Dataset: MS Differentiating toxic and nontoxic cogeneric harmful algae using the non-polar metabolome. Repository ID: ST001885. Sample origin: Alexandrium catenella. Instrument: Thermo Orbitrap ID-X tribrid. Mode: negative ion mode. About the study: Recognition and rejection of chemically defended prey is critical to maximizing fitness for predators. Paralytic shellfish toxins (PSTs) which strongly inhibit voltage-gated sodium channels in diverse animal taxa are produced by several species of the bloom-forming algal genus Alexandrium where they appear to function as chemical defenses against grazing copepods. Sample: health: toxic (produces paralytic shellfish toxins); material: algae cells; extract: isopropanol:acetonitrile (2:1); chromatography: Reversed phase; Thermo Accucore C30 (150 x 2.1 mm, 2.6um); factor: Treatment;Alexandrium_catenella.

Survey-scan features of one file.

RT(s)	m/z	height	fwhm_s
390	939.694	1.4e5	5
390	621.518	1.3e5	3
390	745.599	1.3e5	4
390	943.689	1.2e5	5
390	405.071	1.2e5	10
390	875.677	1.0e5	6
390	1149.058	9.8e4	3
390	1038.733	9.4e4	4
390	495.479	9.1e4	6
390	705.676	8.6e4	3
390	809.575	2.9e5	4
390	765.568	2.6e5	4
390	723.578	2.3e5	4
390	1359.933	2.1e5	4
390	1314.051	2.0e5	2
390	1149.729	2.0e5	4
390	174.956	1.8e5	7
390	523.474	1.6e5	3
390	843.620	1.4e5	3
390	236.106	1.0e5	8
390	713.557	1.0e5	4
390	397.889	9.6e4	5
390	385.010	9.1e4	8
390	655.507	9.0e4	3
390	294.179	8.3e4	10
391	665.536	4.1e5	3
391	955.545	3.5e5	3
391	985.699	2.5e5	6
391	1288.052	1.9e5	3
391	775.646	1.9e5	3
391	1041.704	1.4e5	4
391	949.678	1.4e5	4
391	1260.060	1.2e5	3
391	1006.713	1.0e5	3
391	1083.460	9.8e4	2
391	1069.757	9.4e4	5
391	1085.645	9.1e4	3
392	1084.729	3.4e5	3
392	791.583	3.1e5	3
392	1091.480	2.9e5	3
392	969.704	2.6e5	6
392	715.573	2.3e5	4
392	1089.482	2.3e5	3
392	963.715	1.9e5	4
392	1045.628	1.6e5	5
392	1205.428	1.4e5	2
392	893.673	1.2e5	3
392	1037.730	1.2e5	7
392	633.035	1.1e5	13
392	944.692	1.0e5	3
392	433.048	9.6e4	6
392	1029.725	9.4e4	6
392	877.608	9.2e4	2
392	665.042	8.7e4	23
392	1099.713	4.8e5	3
392	293.176	4.4e5	6
392	907.602	3.7e5	3
392	675.666	3.6e5	3
392	995.741	2.5e5	3
392	960.641	2.0e5	3
392	341.004	1.8e5	37
392	835.590	1.7e5	4
392	609.557	1.2e5	5
392	481.463	1.2e5	6
392	1031.607	1.1e5	4
392	969.725	1.0e5	3
392	213.015	8.4e4	8
392	773.594	8.2e4	2
393	925.693	3.2e5	6
393	345.104	3.0e5	7
393	1021.610	2.2e5	3
393	1020.608	2.0e5	3
393	777.531	1.9e5	2
393	876.380	1.7e5	3
393	751.610	1.2e5	3
393	605.563	1.2e5	3
393	353.004	1.0e5	6
393	368.999	9.7e4	15
393	1433.893	9.6e4	3
393	1165.718	2.3e5	4
393	1017.501	2.1e5	4
393	387.026	1.3e5	23
394	777.625	1.5e5	3
394	204.989	1.1e5	17
394	1828.341	1.1e5	2
394	1336.766	1.5e5	5
394	1360.882	1.5e5	6
394	1075.746	1.3e5	4
394	1180.811	1.1e5	4
394	597.017	8.9e4	33
394	383.014	8.8e4	17
395	1864.412	3.8e5	3
395	323.013	1.4e5	24
395	358.994	1.2e5	4
395	433.012	1.0e5	9
395	1238.771	1.0e5	7
395	1140.831	9.7e4	3
395	401.005	9.4e4	7
395	440.998	9.1e4	20
395	944.676	2.8e5	4
395	1090.680	1.8e5	4
395	241.011	1.1e5	12
395	403.001	9.9e4	18
395	273.017	9.2e4	30
395	351.008	8.6e4	10
396	259.002	1.8e5	13
396	192.989	1.7e5	10
396	405.017	1.7e5	16
396	291.008	1.5e5	25
396	337.029	1.2e5	15
396	226.995	1.2e5	9
396	1097.788	1.1e5	3
396	180.989	8.5e4	6
396	481.030	8.5e4	5
396	303.007	8.2e4	9
397	1071.715	5.5e5	3
397	355.019	1.6e5	20
397	391.001	1.4e5	24
397	1237.768	1.0e5	6
397	551.034	9.9e4	29
397	1043.789	8.7e4	7
397	997.699	4.7e5	5
397	1123.747	4.3e5	4
397	1039.602	2.8e5	3
397	737.594	2.4e5	4
397	1029.773	1.5e5	3
397	1052.492	1.2e5	3
397	1268.809	1.2e5	8
397	1014.573	1.2e5	4
397	1310.921	1.0e5	2
397	700.610	1.0e5	3
397	320.998	9.7e4	11
397	726.625	9.4e4	3
398	999.695	5.3e5	6
398	1067.763	4.1e5	3
398	930.705	3.1e5	3
398	763.610	2.5e5	3
398	811.464	2.0e5	8
398	859.667	1.9e5	3
398	969.524	1.7e5	5
398	159.975	1.7e5	3
398	590.446	1.7e5	3
398	467.448	1.6e5	4
398	1359.879	1.4e5	7
398	954.532	1.1e5	6
398	619.020	9.6e4	72
398	1003.564	9.1e4	7
398	1053.618	4.5e5	3
398	1243.732	3.5e5	3
398	897.539	3.3e5	3
398	898.542	3.1e5	3
398	1023.715	1.8e5	4
398	945.647	1.7e5	3
398	979.729	1.4e5	3
398	713.557	1.3e5	3
398	685.562	1.1e5	3
398	1361.886	8.2e4	6
399	1372.763	3.0e5	3
399	674.886	2.9e5	3
399	1202.652	2.1e5	3
399	170.833	2.0e5	3
399	1025.731	1.7e5	3
399	1197.526	1.7e5	3
399	1281.833	1.3e5	4
399	695.547	1.3e5	3
399	1437.886	1.3e5	3
399	1149.762	9.4e4	3
399	168.836	9.3e4	4
399	334.997	8.5e4	4
399	172.830	8.4e4	3
399	825.662	4.1e5	3
399	1073.731	3.9e5	3
399	1256.808	3.1e5	3
399	1005.597	3.0e5	3
399	879.492	1.9e5	3
399	231.932	1.7e5	6
399	1718.971	1.5e5	2
399	1268.842	1.0e5	4
399	1163.752	8.5e4	7
400	1078.711	4.2e5	4
400	1028.606	1.8e5	3
400	199.805	1.7e5	3
400	844.595	1.2e5	9
400	983.540	1.2e5	5
400	1192.862	9.2e4	3
400	247.000	9.1e4	13
400	563.015	8.4e4	10
400	197.808	3.3e5	4
400	1079.714	2.2e5	3
400	1051.747	1.6e5	3
400	1211.689	1.0e5	3
400	399.009	8.9e4	4
400	449.007	8.8e4	17
400	987.715	8.4e4	7
401	195.811	2.9e5	3
401	1151.778	2.5e5	3
402	1469.367	4.9e5	3
402	975.682	4.8e5	3
402	1049.731	1.6e5	4
402	577.031	9.8e4	8
402	1319.842	8.2e4	2
402	1039.747	3.0e5	3
402	997.757	1.2e5	3
403	1065.763	2.1e5	4
403	1988.440	1.9e5	3
403	1023.773	1.5e5	4
403	995.720	3.1e5	6
403	896.684	1.3e5	4
403	173.436	1.2e5	7
403	1031.789	1.2e5	4
403	1092.696	1.0e5	5
403	971.720	8.7e4	5
403	1001.708	8.6e4	3
404	1021.736	3.4e5	4
404	1936.431	1.1e5	3
404	1387.965	5.1e5	4
404	705.576	4.7e5	3
404	946.692	4.4e5	4
404	969.704	1.4e5	6
404	583.038	1.1e5	4
405	1047.752	1.9e5	3
405	1029.537	1.7e5	4
405	1104.747	1.3e5	6
405	903.636	2.5e5	3
405	1003.713	2.3e5	4
405	1030.540	1.8e5	3
405	856.689	9.9e4	3
405	449.023	9.1e4	4
406	901.549	5.2e5	3
406	720.371	3.5e5	3
406	861.683	2.6e5	3
406	413.005	9.2e4	7
406	913.713	8.4e4	6
406	386.989	8.3e4	21
407	1143.734	1.3e5	3
407	1543.386	3.8e5	3
407	1001.710	1.4e5	7
407	1092.483	1.3e5	5
407	939.715	1.2e5	5
408	959.641	2.3e5	2
408	1234.909	1.1e5	3
408	1045.805	1.7e5	4
408	959.740	1.6e5	3
408	975.715	1.4e5	4
409	1026.754	1.6e5	3
409	1404.921	1.4e5	4
409	1161.739	9.2e4	3
410	1023.773	2.2e5	4
410	965.730	1.8e5	6
410	1372.910	1.3e5	3
410	1219.765	1.2e5	3
410	481.463	1.2e5	5
410	925.570	1.2e5	3
410	1208.842	9.8e4	4
410	953.710	9.1e4	4
410	1403.919	8.2e4	3
410	1020.608	3.7e5	2
410	947.720	3.4e5	3
410	1011.571	3.1e5	6
410	717.713	2.3e5	3
410	921.704	1.7e5	3
410	1234.858	1.6e5	6
410	1093.718	1.6e5	4
410	1625.102	1.4e5	4
410	1057.804	1.0e5	3
410	551.542	9.2e4	4
410	481.013	8.8e4	21
410	523.511	8.7e4	6
410	1409.895	8.4e4	3
410	815.575	8.3e4	3
411	293.176	4.2e5	16
411	711.559	2.5e5	2
411	805.657	1.9e5	3
411	1013.731	1.7e5	5
411	467.448	1.3e5	5
411	173.436	1.2e5	5
411	509.495	9.6e4	18
411	399.009	9.3e4	7
411	1071.820	9.2e4	3
411	977.710	9.2e4	6
411	349.012	8.5e4	7
412	607.578	5.1e5	3
412	1617.405	3.4e5	3
412	1220.894	2.9e5	3
412	1119.734	2.8e5	3
412	1171.732	1.8e5	3
412	537.527	9.6e4	6
412	1177.794	5.1e5	3
412	231.932	2.5e5	7
412	917.652	2.4e5	4
412	1191.783	1.4e5	5
412	926.722	1.1e5	4
413	1129.784	3.8e5	3
413	1129.760	2.8e5	3
413	1054.744	2.7e5	7
413	1222.858	2.4e5	4
413	1091.480	2.3e5	4
413	1153.794	1.8e5	3
413	931.668	1.8e5	4
413	1090.485	1.3e5	11
413	1006.758	1.2e5	8
413	1415.997	1.0e5	4
414	1077.762	4.9e5	6
414	1003.713	4.5e5	3
414	1029.731	2.0e5	8
414	1106.789	1.0e5	4
415	1089.482	1.9e5	4
415	1278.845	1.7e5	3
415	1103.778	1.2e5	4
415	915.730	9.1e4	3
415	754.657	8.3e4	4
415	853.693	1.3e5	6
416	1692.425	2.9e5	3
416	728.641	2.4e5	3
416	927.694	1.9e5	4
416	1691.423	1.7e5	4
416	1059.820	1.6e5	4
416	1205.825	1.2e5	3
416	479.091	1.2e5	8
416	1051.804	1.0e5	3
416	869.559	8.8e4	3
416	1075.815	8.7e4	4
417	1304.860	3.2e5	4
417	1011.571	2.6e5	3
417	919.640	1.5e5	3
417	1435.854	1.4e5	3
417	405.071	1.2e5	15
417	159.975	1.0e5	4
417	1190.866	1.0e5	4
417	521.138	1.0e5	17
417	1031.744	9.3e4	4
417	1226.844	8.3e4	2
417	341.145	1.5e5	25
417	501.036	1.1e5	14
417	257.052	9.8e4	5
417	479.034	8.2e4	4
418	953.709	4.5e5	6
418	495.479	1.3e5	4
418	300.098	9.0e4	15
419	884.720	1.9e5	3
419	1003.746	1.3e5	4
419	1314.992	8.2e4	4
420	248.961	2.8e5	6
420	1073.836	1.7e5	3
420	1431.948	9.9e4	4
420	767.599	4.4e5	3
420	1765.443	1.8e5	3
420	1029.762	1.4e5	3
420	593.082	1.3e5	9
421	1537.900	2.1e5	3
421	1054.785	1.2e5	2
422	993.762	3.0e5	4
422	919.668	2.7e5	3
422	1121.750	2.2e5	3
422	665.620	1.5e5	3
422	967.746	1.5e5	3
422	483.045	8.6e4	13
422	1244.950	1.3e5	4
422	981.741	1.1e5	3
423	945.683	3.3e5	4
423	748.403	2.1e5	3
423	1185.784	1.5e5	4
423	1379.896	2.6e5	4
423	173.436	9.3e4	9
424	1437.868	1.3e5	3
424	1696.151	9.5e4	4
424	1197.899	9.4e4	5
424	1231.840	3.3e5	4
424	975.751	1.7e5	4
424	1173.781	1.5e5	4
424	1839.461	1.3e5	3
425	1215.888	1.3e5	3
425	1273.813	1.3e5	3
425	759.760	1.1e5	4
425	1215.753	1.0e5	4
425	831.636	1.9e5	4
425	953.730	1.4e5	4
425	1031.744	8.7e4	3
426	1596.119	5.1e5	3
426	958.751	2.4e5	3
426	1290.935	1.2e5	4
426	368.999	8.2e4	21
427	1034.789	5.0e5	3
427	979.746	3.5e5	4
427	593.082	1.3e5	4
427	218.989	8.7e4	7
427	713.574	5.1e5	2
427	712.578	1.4e5	2
427	226.995	9.4e4	18
427	515.016	9.0e4	22
428	609.594	2.9e5	3
428	1060.804	1.1e5	3
428	1913.481	1.2e5	2
428	1343.024	9.7e4	4
429	1037.780	3.6e5	6
429	180.973	2.1e5	8
430	257.052	1.8e5	8
430	913.657	2.4e5	4
430	479.091	1.2e5	19
430	437.043	8.8e4	9
